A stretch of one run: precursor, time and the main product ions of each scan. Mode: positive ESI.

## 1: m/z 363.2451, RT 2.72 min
large [> 10 %]: 105.0690 / 171.0705 / 172.1395 / 181.1310 / 209.1260 / 215.1148 / 268.1418 / 297.0830 / 328.9525 / 332.1658 / 343.1409 / 343.1925 / 345.1397 / 361.1378

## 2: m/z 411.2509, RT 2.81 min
large [> 10 %]: 105.0692 / 151.9097 / 191.0442 / 215.1201 / 257.1260 / 262.1333 / 266.7518 / 269.1040 / 305.1651 / 319.1792 / 344.1332 / 375.2274 / 376.2351 / 409.2235

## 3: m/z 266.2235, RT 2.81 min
large [> 10 %]: 105.0746 / 133.1004 / 137.0848 / 162.0958 / 186.0862 / 191.0977 / 197.1252 / 242.0920 / 248.1339 / 248.1991 / 249.1994 / 253.0457 / 264.1723 / 264.2045

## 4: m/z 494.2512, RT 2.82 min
large [> 10 %]: 175.0518 / 194.0295 / 221.1218 / 256.0911 / 264.2288 / 276.0934 / 279.8064 / 311.1544 / 313.0883 / 366.1932 / 385.2458 / 405.1760 / 433.2805 / 476.2241

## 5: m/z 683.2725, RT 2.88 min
large [> 10 %]: 139.1513 / 161.0560 / 223.0735 / 228.0264 / 302.1313 / 353.1898 / 358.1068 / 371.0653 / 380.1918 / 422.1096 / 445.1073 / 655.2440 / 655.7863 / 656.2496

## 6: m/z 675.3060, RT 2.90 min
large [> 10 %]: 138.1229 / 177.9924 / 183.1464 / 208.0844 / 252.2231 / 335.0219 / 349.2004 / 352.0536 / 354.0443 / 419.1302 / 420.1166 / 422.1090 / 437.1387 / 647.2806

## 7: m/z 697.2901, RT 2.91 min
large [> 10 %]: 162.1008 / 273.1544 / 300.1211 / 361.1677 / 459.1266 / 487.1845 / 597.1295 / 669.2581 / 670.2596 / 671.2480 / 678.2430 / 680.2311 / 689.8459 / 695.3849

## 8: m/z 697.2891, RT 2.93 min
large [> 10 %]: 249.1165 / 296.1649 / 351.2088 / 367.2098 / 516.3620 / 527.6803 / 572.2080 / 587.1246 / 611.2836 / 669.2648 / 670.2673 / 671.2548 / 672.2757 / 695.4151

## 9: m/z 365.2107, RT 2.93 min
large [> 10 %]: 105.0713 / 149.0581 / 183.1379 / 205.1296 / 213.1321 / 222.1216 / 278.1422 / 293.1459 / 303.1456 / 319.1520 / 346.1967 / 349.2039 / 363.1740 / 363.2192

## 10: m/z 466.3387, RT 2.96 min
large [> 10 %]: 105.0702 / 159.1193 / 191.1403 / 227.1396 / 298.1211 / 319.2396 / 337.2516 / 412.2856 / 413.2907 / 430.2943 / 448.3060 / 463.2775 / 464.2200 / 464.3022

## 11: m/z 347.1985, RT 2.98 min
large [> 10 %]: 105.0696 / 121.1046 / 123.1243 / 145.1008 / 185.0748 / 214.1394 / 215.1095 / 241.0831 / 257.1938 / 327.1972 / 328.1997 / 329.1708 / 345.1706 / 345.2046

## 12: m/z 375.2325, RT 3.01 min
large [> 10 %]: 105.0689 / 134.0940 / 255.1586 / 270.1954 / 275.1944 / 302.1484 / 307.2450 / 357.1691 / 357.2067 / 359.2092 / 372.2681 / 373.1468 / 373.1978 / 373.2725

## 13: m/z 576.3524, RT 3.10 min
large [> 10 %]: 180.0596 / 219.1024 / 254.0792 / 275.1721 / 303.2121 / 305.1838 / 308.1224 / 325.1375 / 362.1671 / 377.1927 / 394.2007 / 402.1975 / 409.1836 / 574.2933

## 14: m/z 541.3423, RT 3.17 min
large [> 10 %]: 190.1597 / 197.0468 / 225.1447 / 332.0684 / 361.1647 / 432.2626 / 433.2934 / 437.6838 / 447.3066 / 463.3055 / 477.3161 / 478.3208 / 498.4896 / 539.2888

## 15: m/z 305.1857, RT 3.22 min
large [> 10 %]: 130.0819 / 152.0569 / 169.0874 / 171.0913 / 182.1170 / 197.1359 / 215.1079 / 253.1519 / 267.1486 / 269.2164 / 287.2462 / 303.1602 / 303.1909 / 303.2396

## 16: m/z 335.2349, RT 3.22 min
large [> 10 %]: 105.0682 / 151.0059 / 158.1418 / 231.1416 / 232.0951 / 240.2222 / 258.1084 / 316.2589 / 317.2069 / 318.2015 / 324.1904 / 333.1478 / 333.2029 / 333.2373

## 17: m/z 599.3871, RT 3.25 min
large [> 10 %]: 105.0660 / 292.1958 / 308.1322 / 393.1382 / 402.7382 / 441.2800 / 491.3379 / 535.3616 / 536.3582 / 543.2419 / 596.3378 / 596.3940 / 597.3654 / 597.7526

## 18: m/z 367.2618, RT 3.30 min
large [> 10 %]: 105.0675 / 128.0764 / 180.1296 / 236.0881 / 237.1427 / 275.1983 / 324.8686 / 332.1857 / 333.2034 / 337.1946 / 340.1138 / 351.1906 / 365.2143 / 365.3166

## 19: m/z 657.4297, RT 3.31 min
large [> 10 %]: 293.1718 / 315.1760 / 335.1823 / 349.1943 / 357.1993 / 375.2189 / 439.3070 / 499.3297 / 512.7417 / 563.3930 / 564.3867 / 593.4039 / 594.4048 / 595.4028

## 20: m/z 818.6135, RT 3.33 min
large [> 10 %]: 114.0901 / 131.0897 / 142.0855 / 190.0884 / 196.1337 / 227.1755 / 255.1686 / 340.2634 / 354.2162 / 453.3420 / 454.3433 / 566.4296 / 567.4302 / 688.2595

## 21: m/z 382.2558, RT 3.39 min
large [> 10 %]: 105.0674 / 127.1186 / 192.1740 / 200.1206 / 220.0490 / 251.1283 / 276.1697 / 318.2402 / 319.2412 / 320.6990 / 327.1863 / 349.2020 / 379.2374 / 380.2519

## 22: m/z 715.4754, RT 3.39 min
large [> 10 %]: 163.1137 / 301.1914 / 365.2135 / 393.2465 / 407.2141 / 499.3145 / 521.6990 / 557.3608 / 607.4267 / 621.4310 / 651.4409 / 652.4475 / 710.3000 / 713.4017

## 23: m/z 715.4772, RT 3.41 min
large [> 10 %]: 275.1913 / 333.2032 / 349.1682 / 369.1830 / 383.2419 / 393.2641 / 395.1789 / 407.2084 / 409.2559 / 487.6946 / 621.4338 / 651.4438 / 652.4508 / 713.3590

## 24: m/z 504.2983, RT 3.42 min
large [> 10 %]: 189.1170 / 197.1107 / 257.8043 / 294.1680 / 295.1726 / 331.1690 / 390.2427 / 407.2170 / 408.2206 / 429.0239 / 429.3175 / 472.2446 / 473.2724 / 474.2509

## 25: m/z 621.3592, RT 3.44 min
large [> 10 %]: 189.1286 / 217.1060 / 249.0877 / 251.0876 / 291.1858 / 311.2365 / 333.2002 / 339.2398 / 374.2732 / 545.3723 / 557.3255 / 558.3292 / 559.3363 / 619.3343

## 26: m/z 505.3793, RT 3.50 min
large [> 10 %]: 189.1220 / 190.1307 / 275.1968 / 277.2163 / 294.1647 / 313.2300 / 316.2233 / 425.1585 / 427.1841 / 429.3073 / 430.3167 / 431.3195 / 456.2081 / 472.2521

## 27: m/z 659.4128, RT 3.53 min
large [> 10 %]: 237.0798 / 267.0871 / 331.1591 / 333.2019 / 334.2067 / 349.1698 / 351.2104 / 363.1659 / 367.1757 / 369.1843 / 371.1762 / 393.2595 / 535.3486 / 657.3703

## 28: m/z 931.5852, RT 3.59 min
large [> 10 %]: 557.3301 / 558.3326 / 621.3293 / 622.3297
small [≤ 10 %]: 240.1361 / 355.1849 / 357.2152 / 368.1349 / 559.3358 / 620.3756 / 621.0212 / 623.3317 / 624.3430 / 880.4119

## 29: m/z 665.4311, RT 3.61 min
large [> 10 %]: 257.1141 / 333.2017 / 334.2034 / 355.1829 / 356.1891 / 357.2015 / 377.1897
small [≤ 10 %]: 273.1024 / 299.1187 / 343.2367 / 358.2015 / 359.2178 / 380.1905 / 663.4079

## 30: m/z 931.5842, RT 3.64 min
large [> 10 %]: 557.3294 / 558.3321 / 621.3278 / 622.3287 / 623.3304
small [≤ 10 %]: 333.2065 / 559.3325 / 560.3283 / 624.3384 / 625.3184

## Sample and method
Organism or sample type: Cyanobacteria
MS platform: maXis
Preparation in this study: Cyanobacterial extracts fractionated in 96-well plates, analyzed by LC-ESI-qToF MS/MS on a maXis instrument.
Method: LC-ESI-qToF MS/MS, maXis
Project: Cyanobacteria
Repository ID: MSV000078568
